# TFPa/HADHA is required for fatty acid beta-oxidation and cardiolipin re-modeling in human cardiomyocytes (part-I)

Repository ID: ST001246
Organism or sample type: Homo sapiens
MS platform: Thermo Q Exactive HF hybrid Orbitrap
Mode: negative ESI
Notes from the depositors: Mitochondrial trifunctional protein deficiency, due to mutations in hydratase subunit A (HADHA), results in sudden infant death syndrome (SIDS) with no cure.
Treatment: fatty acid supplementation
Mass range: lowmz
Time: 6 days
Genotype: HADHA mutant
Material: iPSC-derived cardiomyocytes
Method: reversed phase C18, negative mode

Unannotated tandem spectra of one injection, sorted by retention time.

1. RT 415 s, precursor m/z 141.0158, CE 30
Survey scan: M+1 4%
136.973:100

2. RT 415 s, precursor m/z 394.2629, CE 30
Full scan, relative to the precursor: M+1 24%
298.184:100 162.805:93 313.008:90 104.986:89

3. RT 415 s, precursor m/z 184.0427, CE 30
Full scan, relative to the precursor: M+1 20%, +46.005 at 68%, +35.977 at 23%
184.043:100 166.032:11 76.969:7 94.979:2 157.051:1 152.824:1 170.835:1 167.907:1 83.031:1

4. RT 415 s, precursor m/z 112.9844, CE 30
109.877:100 88.889:80 72.927:80 80.896:79 111.001:76 82.054:74 82.954:72 89.035:65 107.019:65 76.928:64 104.094:59

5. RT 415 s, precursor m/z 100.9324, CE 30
100.932:100 99.925:60

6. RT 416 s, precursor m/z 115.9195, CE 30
115.919:100 89.013:39 99.924:27 88.877:7

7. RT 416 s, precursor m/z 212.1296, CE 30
148.112:100 146.097:49 92.049:34 141.000:28 136.043:26 156.012:20 134.027:7

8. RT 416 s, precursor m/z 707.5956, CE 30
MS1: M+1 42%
629.520:100 304.253:99 546.233:77 183.039:74

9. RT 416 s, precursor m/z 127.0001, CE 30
119.480:100 87.779:99 107.882:90 127.002:83

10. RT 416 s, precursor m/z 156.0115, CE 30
156.012:100 92.049:36 79.980:2 129.044:2 78.972:1

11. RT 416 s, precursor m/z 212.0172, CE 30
148.112:100 146.097:45 92.049:30 141.000:27 136.043:20 156.012:19

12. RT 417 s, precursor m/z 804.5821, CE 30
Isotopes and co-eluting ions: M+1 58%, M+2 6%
115.920:100 158.975:52 100.932:31 281.248:3

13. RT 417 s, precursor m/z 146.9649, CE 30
144.588:100

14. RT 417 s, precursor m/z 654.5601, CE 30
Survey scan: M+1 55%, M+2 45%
283.088:100 192.771:97 73.060:96 259.778:94

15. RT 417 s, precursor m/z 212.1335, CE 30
148.112:100 146.096:38 141.001:32 92.049:27 156.012:23 136.043:21

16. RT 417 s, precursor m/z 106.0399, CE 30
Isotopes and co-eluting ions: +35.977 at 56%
106.040:100 100.072:4 79.935:4 70.822:3

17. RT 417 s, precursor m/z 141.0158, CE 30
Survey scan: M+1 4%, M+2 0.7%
141.018:100 120.927:93 95.893:92

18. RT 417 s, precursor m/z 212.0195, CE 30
148.112:100 146.097:49 141.000:34 92.049:30 136.043:22 156.011:20 134.027:6

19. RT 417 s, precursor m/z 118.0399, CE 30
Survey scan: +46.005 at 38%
118.040:100 100.925:51 91.029:39 88.884:9 73.063:9

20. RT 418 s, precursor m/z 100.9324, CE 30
100.932:100 83.929:1

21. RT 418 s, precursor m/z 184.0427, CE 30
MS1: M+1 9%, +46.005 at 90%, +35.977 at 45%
184.043:100 166.032:14 76.969:6 157.051:2 94.979:1 93.900:1 182.028:1

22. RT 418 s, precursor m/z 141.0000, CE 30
72.714:100 103.830:92 83.425:82 121.793:77 114.009:74 96.772:71

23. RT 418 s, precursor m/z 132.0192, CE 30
91.029:100 77.013:49 81.779:27

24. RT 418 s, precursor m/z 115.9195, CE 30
115.920:100 89.013:38 99.925:24 73.060:5

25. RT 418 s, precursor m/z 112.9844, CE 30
85.832:100 72.073:93 73.979:90

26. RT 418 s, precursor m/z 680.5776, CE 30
390.389:100 600.288:82 152.970:81 590.094:80

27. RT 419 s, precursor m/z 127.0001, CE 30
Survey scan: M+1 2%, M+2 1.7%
80.476:100

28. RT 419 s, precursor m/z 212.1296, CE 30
148.112:100 146.097:49 141.001:29 92.049:28 136.043:24 156.011:19 134.027:6

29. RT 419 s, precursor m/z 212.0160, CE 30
148.112:100 146.096:45 92.049:31 141.001:27 136.043:22 156.012:21 212.014:7 134.027:6

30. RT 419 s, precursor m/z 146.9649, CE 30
102.353:100 71.273:81

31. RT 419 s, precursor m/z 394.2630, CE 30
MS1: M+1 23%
218.542:100 193.114:36 73.143:35 181.077:34 127.270:33 81.709:30 297.832:30 141.252:30

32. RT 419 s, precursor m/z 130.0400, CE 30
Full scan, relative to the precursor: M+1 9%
130.040:100 89.013:17 93.647:10 88.163:10 84.502:9 109.875:9

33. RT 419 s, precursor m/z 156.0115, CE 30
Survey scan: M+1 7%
156.012:100 92.049:36 129.045:2 134.861:1 79.979:1

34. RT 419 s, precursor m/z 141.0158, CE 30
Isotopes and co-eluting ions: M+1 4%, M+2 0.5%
141.019:100 86.864:64 124.216:63 70.601:62

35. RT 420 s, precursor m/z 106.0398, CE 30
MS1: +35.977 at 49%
106.040:100 75.875:3 91.006:3

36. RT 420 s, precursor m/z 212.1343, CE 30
148.112:100 146.097:43 92.049:30 141.000:28 136.043:21 156.012:19

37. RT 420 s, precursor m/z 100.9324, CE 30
100.932:100 99.925:60

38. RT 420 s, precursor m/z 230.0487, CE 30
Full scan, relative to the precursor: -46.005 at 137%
219.288:100 107.517:66 208.527:56 85.099:53 122.876:52 85.469:49 72.999:49

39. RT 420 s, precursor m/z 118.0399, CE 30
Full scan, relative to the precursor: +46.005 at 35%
118.040:100 91.029:45 100.925:24 111.104:11

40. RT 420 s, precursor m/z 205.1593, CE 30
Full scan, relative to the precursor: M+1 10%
205.159:100 162.893:7

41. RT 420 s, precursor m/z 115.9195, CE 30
115.919:100 89.013:28 99.925:22 92.956:5

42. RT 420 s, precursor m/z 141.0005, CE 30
126.897:100

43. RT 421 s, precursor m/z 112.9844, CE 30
72.595:100 94.824:89

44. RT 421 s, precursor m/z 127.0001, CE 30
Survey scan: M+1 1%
70.057:100 84.766:90

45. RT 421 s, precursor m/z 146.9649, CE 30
124.277:100 92.734:100 141.049:97

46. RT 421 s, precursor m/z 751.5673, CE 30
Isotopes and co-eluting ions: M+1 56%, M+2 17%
115.920:100 158.975:45 100.932:41 116.927:3 99.925:3

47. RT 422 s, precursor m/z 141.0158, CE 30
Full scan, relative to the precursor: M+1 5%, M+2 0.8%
141.019:100 131.624:73 89.761:60 110.450:58 81.852:54

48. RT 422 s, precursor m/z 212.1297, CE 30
148.112:100 146.096:46 141.000:29 92.049:28 136.043:24 156.012:19 134.027:6

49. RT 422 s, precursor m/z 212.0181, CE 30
148.112:100 146.096:46 92.049:31 141.000:31 136.043:23 156.011:23

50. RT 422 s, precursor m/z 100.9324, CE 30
100.932:100 94.961:1

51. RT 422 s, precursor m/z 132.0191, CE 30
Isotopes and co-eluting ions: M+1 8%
77.013:100 91.029:49 95.142:26 102.655:26 87.782:24 82.403:22

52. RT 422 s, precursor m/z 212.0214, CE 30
148.112:100 146.096:44 141.000:30 92.049:30 156.012:24 136.043:24

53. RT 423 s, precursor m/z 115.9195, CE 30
115.919:100 89.013:39 99.925:22

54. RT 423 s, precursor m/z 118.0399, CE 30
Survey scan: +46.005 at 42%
118.040:100 91.029:59 100.925:20

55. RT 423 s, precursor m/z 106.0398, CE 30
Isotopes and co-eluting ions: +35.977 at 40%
106.040:100 83.308:3

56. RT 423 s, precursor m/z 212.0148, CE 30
148.112:100 146.096:45 141.000:28 92.049:27 136.043:23 156.011:22 134.027:7

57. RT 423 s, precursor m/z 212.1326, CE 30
148.112:100 146.096:47 141.000:32 92.049:29 156.012:21 136.043:20

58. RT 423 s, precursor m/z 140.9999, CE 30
105.153:100 76.929:99 72.444:92

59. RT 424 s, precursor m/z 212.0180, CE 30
148.112:100 146.096:43 92.049:31 141.000:29 136.043:20 156.011:18 134.027:5

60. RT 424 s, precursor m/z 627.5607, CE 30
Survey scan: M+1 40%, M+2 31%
627.553:100 365.646:32 141.420:31 101.164:28 496.134:28 421.932:27 127.813:23 108.710:23
